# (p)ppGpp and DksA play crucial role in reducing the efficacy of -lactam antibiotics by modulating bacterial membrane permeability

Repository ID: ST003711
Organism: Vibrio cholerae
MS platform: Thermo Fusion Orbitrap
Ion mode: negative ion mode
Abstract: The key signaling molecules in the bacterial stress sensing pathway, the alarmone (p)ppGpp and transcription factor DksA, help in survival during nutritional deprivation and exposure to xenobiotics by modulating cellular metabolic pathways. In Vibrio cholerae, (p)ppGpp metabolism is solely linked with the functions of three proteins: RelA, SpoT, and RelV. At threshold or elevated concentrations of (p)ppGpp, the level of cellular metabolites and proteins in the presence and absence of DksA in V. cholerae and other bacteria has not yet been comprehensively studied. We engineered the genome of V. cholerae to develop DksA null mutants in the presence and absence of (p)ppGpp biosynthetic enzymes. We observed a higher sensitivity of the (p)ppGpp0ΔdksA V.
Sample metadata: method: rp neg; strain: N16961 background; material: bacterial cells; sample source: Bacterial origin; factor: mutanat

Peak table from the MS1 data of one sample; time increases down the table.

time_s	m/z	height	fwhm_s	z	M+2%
495	229.010	7.0e3	16	-	-
495	521.855	6.6e3	34	-	-
495	302.899	6.2e3	89	-	-
495	447.130	6.0e3	11	-	-
495	656.886	5.4e3	9	-	-
495	275.016	5.4e3	18	-	-
497	91.014	1.5e4	27	-	-
497	248.999	1.2e4	27	-	-
497	257.005	1.1e4	39	-	-
497	302.991	8.8e3	57	-	-
497	321.997	7.3e3	46	-	-
497	415.005	7.1e3	12	-	-
497	271.021	5.4e3	14	-	-
499	282.978	8.6e3	16	-	-
499	283.021	8.1e3	25	-	-
499	305.007	6.2e3	11	-	-
501	381.019	1.7e4	60	-	-
501	205.009	1.4e4	73	-	-
501	269.006	1.0e4	59	-	-
501	225.016	6.5e3	30	-	-
503	293.007	2.9e4	23	-	-
503	309.997	2.8e4	21	-	-
503	170.987	1.6e4	57	-	-
503	261.017	1.4e4	34	-	-
503	340.900	1.2e4	101	-	-
503	230.989	1.1e4	27	-	-
503	419.016	8.3e3	20	-	-
503	440.889	7.8e3	74	-	-
503	284.925	7.2e3	92	-	-
503	324.013	7.0e3	39	-	-
503	361.013	5.9e3	35	-	-
503	432.866	5.5e3	35	-	-
504	206.989	3.9e4	16	-	-
504	145.087	3.3e4	11	-	-
504	304.987	3.1e4	48	-	-
504	208.984	2.7e4	21	-	-
504	307.003	2.2e4	39	-	-
504	333.018	2.1e4	66	-	-
504	243.124	1.2e4	7	-	-
504	277.009	8.0e3	28	-	-
506	171.103	3.3e4	7	-	-
506	204.989	2.2e4	37	-	-
506	253.011	1.6e4	60	-	-
506	219.005	1.1e4	32	-	-
506	422.991	1.1e4	20	-	-
506	237.016	6.7e3	16	-	-
506	348.013	6.5e3	7	-	-
506	198.923	6.4e3	60	-	-
508	319.003	2.6e4	71	-	-
508	272.981	1.4e4	30	-	-
508	571.245	5.5e3	14	-	-
510	446.906	3.0e4	138	-	-
510	186.999	1.5e4	60	-	-
510	352.988	1.3e4	48	-	-
510	325.988	9.1e3	34	-	-
510	395.035	7.8e3	41	-	-
510	363.029	7.2e3	60	-	-
511	164.927	2.9e4	252	-	-
511	514.893	2.5e4	123	-	-
511	190.994	2.4e4	34	-	-
511	255.026	1.8e4	89	-	-
511	537.901	1.8e4	114	-	-
511	360.239	1.3e4	12	-	-
511	354.003	9.3e3	43	-	-
511	214.953	8.5e3	121	-	-
511	90.995	8.5e3	16	-	-
511	393.976	7.4e3	30	-	-
511	508.877	7.3e3	21	-	-
511	444.891	6.6e3	41	-	-
511	480.886	6.4e3	82	-	-
511	544.217	5.1e3	23	-	-
513	268.985	2.9e4	43	-	-
513	274.996	2.3e4	32	-	-
513	309.014	1.3e4	25	-	-
513	311.944	1.2e4	85	-	-
513	408.887	7.9e3	89	-	-
513	344.912	7.1e3	135	-	-
515	306.982	3.4e4	28	-	-
515	447.130	2.4e4	7	-	-
515	286.976	2.2e4	44	-	-
515	351.045	1.5e4	43	-	-
515	321.018	1.3e4	60	-	-
515	233.004	1.1e4	50	-	-
515	281.006	1.1e4	27	-	-
515	166.924	1.0e4	215	-	-
515	315.028	9.8e3	59	-	-
515	277.011	7.9e3	11	-	-
515	332.922	7.6e3	117	-	-
515	329.023	6.5e3	23	-	-
517	336.993	3.6e4	55	-	-
517	259.934	3.6e4	213	-	-
517	288.992	3.1e4	59	-	-
517	300.991	3.0e4	30	-	-
517	174.999	2.0e4	12	-	-
517	325.013	1.5e4	21	-	-
517	413.026	1.2e4	67	-	-
517	393.019	8.9e3	23	-	-
517	170.871	8.9e3	85	-	-
517	451.022	8.1e3	16	-	-
517	189.932	7.2e3	280	-	-
519	305.023	3.7e4	76	-	-
519	152.035	2.8e4	12	-	-
519	271.001	2.7e4	78	-	-
519	395.909	2.5e4	177	-	-
519	255.922	2.3e4	107	-	-
519	319.039	2.0e4	59	-	-
519	175.969	1.9e4	254	-	-
519	227.011	1.8e4	80	-	-
519	243.956	1.8e4	135	-	-
519	287.033	1.5e4	69	-	-
519	195.005	1.5e4	23	-	-
519	296.890	1.5e4	76	-	-
519	285.017	1.4e4	60	-	-
519	301.048	8.8e3	46	-	-
519	462.879	7.3e3	159	-	-
520	232.985	3.9e4	12	-	-
520	383.015	3.1e4	46	-	-
520	257.002	2.4e4	43	-	-
520	278.991	2.0e4	11	-	-
520	159.103	1.8e4	7	-	-
520	313.012	1.1e4	55	-	-
520	527.872	1.1e4	83	-	-
520	335.034	9.3e3	48	-	-
520	343.979	9.2e3	9	-	-
520	327.992	8.8e3	20	-	-
520	204.925	8.8e3	16	-	-
520	357.995	7.7e3	27	-	-
520	345.018	7.1e3	44	-	-
522	242.986	3.2e4	30	-	-
522	215.922	2.3e4	105	-	-
522	236.996	2.3e4	55	-	-
522	232.915	1.6e4	137	-	-
522	265.011	1.4e4	55	-	-
522	436.877	1.2e4	91	-	-
522	412.899	9.8e3	69	-	-
522	288.937	9.4e3	66	-	-
522	113.926	9.4e3	64	-	-
522	364.878	8.8e3	48	-	-
522	181.917	8.8e3	59	-	-
522	371.994	8.6e3	27	-	-
522	260.916	7.7e3	44	-	-
524	121.944	3.9e4	142	-	-
524	289.008	3.2e4	57	-	-
524	339.009	3.1e4	43	-	-
524	369.036	3.1e4	52	-	-
524	323.909	2.9e4	131	-	-
524	260.997	2.8e4	36	-	-
524	294.999	2.3e4	25	-	-
524	263.012	1.7e4	46	-	-
524	91.014	1.5e4	43	-	-
524	418.916	1.4e4	145	-	-
524	411.881	1.1e4	122	-	-
524	386.009	1.0e4	30	-	-
524	356.024	9.0e3	23	-	-
524	595.859	8.2e3	25	-	-
524	232.932	7.0e3	16	-	-
524	230.900	6.4e3	12	-	-
526	252.991	2.9e4	59	-	-
526	311.013	2.9e4	20	-	-
526	202.994	1.9e4	57	-	-
526	605.888	1.1e4	96	-	-
526	554.891	7.0e3	74	-	-
527	327.987	3.7e4	12	-	-
527	292.987	3.5e4	32	-	-
527	469.913	2.6e4	128	-	-
527	269.002	2.5e4	57	-	-
527	218.989	2.0e4	37	-	-
527	200.998	1.5e4	62	-	-
527	349.029	1.4e4	48	-	-
527	297.017	1.3e4	46	-	-
527	300.969	1.2e4	11	-	-
527	504.865	1.0e4	90	-	-
527	572.852	8.7e3	62	-	-
527	317.951	8.6e3	60	-	-
529	197.963	3.8e4	224	-	-
529	267.006	2.5e4	50	-	-
529	371.015	2.4e4	60	-	-
529	391.897	2.3e4	110	-	-
529	543.213	2.2e4	85	-	-
529	368.890	1.7e4	110	-	-
529	298.996	1.6e4	50	-	-
529	397.031	1.5e4	46	-	-
529	325.906	1.2e4	107	-	-
529	275.012	9.8e3	18	-	-
531	312.973	3.9e4	9	-	-
531	223.000	3.7e4	55	-	-
531	354.984	3.0e4	53	-	-
531	401.042	2.0e4	46	-	-
531	327.005	2.0e4	28	-	-
531	459.884	1.7e4	87	-	-
531	392.005	1.5e4	37	-	-
531	224.979	1.5e4	11	-	-
531	251.011	1.2e4	43	-	-
531	396.891	1.1e4	89	-	-
531	367.907	8.6e3	12	-	-
533	223.097	3.3e4	11	-	-
533	303.007	3.0e4	55	-	-
533	324.993	2.8e4	50	-	-
533	269.022	1.3e4	39	-	-
533	313.881	1.2e4	46	-	-
